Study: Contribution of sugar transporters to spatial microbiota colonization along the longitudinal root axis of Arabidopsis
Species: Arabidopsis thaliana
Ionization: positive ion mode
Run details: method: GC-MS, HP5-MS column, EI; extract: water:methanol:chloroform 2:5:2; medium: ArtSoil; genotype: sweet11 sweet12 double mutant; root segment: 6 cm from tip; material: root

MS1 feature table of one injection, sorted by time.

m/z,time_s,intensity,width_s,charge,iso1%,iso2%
231.1,966,7.3e3,2,-,-,-
220.1,966,6.7e3,2,-,-,-
245.1,966,4.7e3,2,-,-,-
332.1,966,4.5e3,3,-,-,-
247.0,966,2.7e3,3,-,-,-
333.1,966,2.6e3,3,-,-,-
451.1,966,2.1e3,2,1,48,-
177.0,966,1.9e3,3,-,-,-
241.0,966,1.8e3,2,-,-,-
293.0,966,1.7e3,4,-,-,-
183.0,966,1.5e3,3,-,-,-
108.9,966,1.2e3,3,-,-,-
203.0,966,4.0e3,2,-,-,-
246.0,966,1.5e3,3,-,-,-
327.2,970,1.5e3,2,-,-,-
134.0,974,2.8e3,2,-,-,-
161.0,974,2.5e3,2,-,-,-
157.0,974,1.9e3,3,-,-,-
331.1,974,1.6e3,2,-,-,-
345.1,974,1.4e3,2,-,-,-
159.0,974,1.2e3,1,-,-,-
321.1,974,8.5e3,2,1,30,12
441.2,974,6.7e3,2,1,40,24
456.2,974,5.2e3,2,1,43,21
143.0,974,4.2e3,2,1,18,-
189.0,974,3.8e3,3,-,-,-
343.1,974,3.0e3,2,-,-,-
177.0,974,2.3e3,2,-,-,-
230.1,974,2.3e3,2,-,-,-
317.1,974,1.6e3,2,-,-,-
406.1,974,1.4e3,2,-,-,-
344.1,974,1.4e3,2,-,-,-
245.0,974,1.3e3,3,-,-,-
229.0,974,1.3e3,2,-,-,-
393.2,975,7.4e3,2,1,43,24
293.1,975,6.1e3,2,1,29,25
508.2,975,3.4e3,2,1,50,19
243.1,975,3.3e3,2,1,24,-
190.1,975,2.6e3,2,-,-,-
231.0,975,2.3e3,3,-,-,-
